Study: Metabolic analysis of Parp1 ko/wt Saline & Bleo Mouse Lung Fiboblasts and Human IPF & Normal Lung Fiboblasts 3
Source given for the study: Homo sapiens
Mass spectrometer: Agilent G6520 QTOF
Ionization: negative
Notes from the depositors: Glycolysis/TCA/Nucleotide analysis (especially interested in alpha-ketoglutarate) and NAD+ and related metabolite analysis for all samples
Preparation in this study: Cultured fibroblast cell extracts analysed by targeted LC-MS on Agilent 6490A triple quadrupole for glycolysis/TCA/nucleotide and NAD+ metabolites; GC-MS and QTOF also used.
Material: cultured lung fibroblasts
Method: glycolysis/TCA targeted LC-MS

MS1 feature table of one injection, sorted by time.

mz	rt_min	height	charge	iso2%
344.093	7.76	1.0e3	-	-
208.934	7.78	7.0e2	-	-
274.050	7.78	6.7e2	-	-
248.042	7.81	9.1e2	-	-
204.978	7.83	1.0e3	-	-
357.930	7.85	1.4e3	-	-
303.232	7.85	1.1e3	-	-
263.051	7.85	1.0e3	-	-
1020.024	7.85	9.0e2	-	-
709.938	7.85	8.7e2	-	-
235.176	7.85	7.3e2	-	-
225.079	7.85	7.3e2	-	-
185.118	7.85	6.4e2	-	-
168.031	7.85	5.8e2	-	-
607.000	7.85	5.7e2	-	-
1046.006	7.86	1.4e3	-	-
935.961	7.86	1.3e3	-	-
150.933	7.86	1.2e3	-	-
235.179	7.86	1.1e3	-	-
1092.133	7.86	9.1e2	-	-
1090.034	7.86	7.5e2	-	-
994.030	7.86	7.2e2	-	-
1080.011	7.86	6.1e2	-	-
909.996	7.86	5.9e2	-	-
265.006	7.86	5.6e2	-	-
757.977	7.88	9.2e2	-	-
142.017	7.88	6.4e2	-	-
243.176	7.90	7.0e2	-	-
429.010	7.90	6.5e2	-	-
727.542	7.90	6.0e2	-	-
692.973	7.90	5.7e2	-	-
173.113	7.91	9.7e2	-	-
603.959	7.95	1.4e3	-	-
796.020	7.95	1.4e3	-	-
387.018	7.95	1.3e3	-	-
1007.998	7.95	1.3e3	-	-
593.977	7.95	1.2e3	-	-
201.037	7.95	1.2e3	-	-
785.975	7.95	1.2e3	-	-
303.229	7.95	1.1e3	-	-
481.965	7.95	1.1e3	-	-
345.010	7.95	1.1e3	-	-
113.021	7.95	9.7e2	-	-
469.014	7.95	9.1e2	-	-
469.944	7.95	9.0e2	-	-
884.002	7.95	8.6e2	-	-
840.002	7.95	8.6e2	-	-
153.062	7.95	8.3e2	-	-
1051.069	7.95	7.4e2	-	-
1010.024	7.95	7.4e2	-	-
209.067	7.95	6.8e2	-	-
867.000	7.95	6.0e2	1	-
305.248	7.96	1.3e3	-	-
183.004	7.96	1.1e3	-	-
883.003	7.96	6.7e2	-	-
137.029	7.98	9.3e2	-	-
417.074	7.98	6.9e2	-	-
187.097	7.98	6.6e2	-	-
657.278	7.98	6.5e2	-	-
246.131	7.98	6.2e2	-	-
127.087	8.00	8.5e2	-	-
166.979	8.00	7.9e2	-	-
579.387	8.00	6.6e2	-	-
924.046	8.01	7.3e2	-	-
909.996	8.01	7.2e2	-	-
325.183	8.01	6.9e2	-	-
185.151	8.01	6.1e2	-	-
636.386	8.01	6.0e2	-	-
1022.041	8.01	5.7e2	-	-
303.233	8.03	1.3e3	-	-
242.177	8.03	1.2e3	-	-
271.085	8.03	7.9e2	-	-
1005.010	8.03	7.8e2	-	-
211.095	8.03	6.9e2	-	-
347.083	8.03	6.3e2	-	-
361.080	8.05	9.0e2	-	-
519.182	8.05	6.9e2	-	-
159.101	8.05	6.8e2	-	-
367.066	8.05	6.7e2	-	-
138.021	8.06	6.6e2	-	-
203.084	8.08	9.8e2	-	-
151.041	8.10	1.2e3	-	-
130.995	8.10	6.4e2	-	-
121.031	8.11	1.2e3	-	-
233.093	8.13	1.5e3	-	-
310.112	8.13	1.0e3	-	-
174.990	8.13	9.1e2	-	-
585.304	8.13	8.0e2	-	-
243.173	8.13	7.2e2	-	-
365.071	8.15	1.3e3	-	-
347.009	8.15	1.2e3	-	-
422.993	8.15	6.1e2	-	-
305.025	8.16	1.2e3	-	-
386.102	8.16	1.0e3	-	-
392.180	8.16	9.9e2	-	-
665.419	8.16	7.5e2	-	-
617.239	8.18	1.0e3	-	-
168.101	8.18	9.2e2	-	-
608.355	8.18	9.0e2	-	-
152.933	8.18	7.2e2	-	-
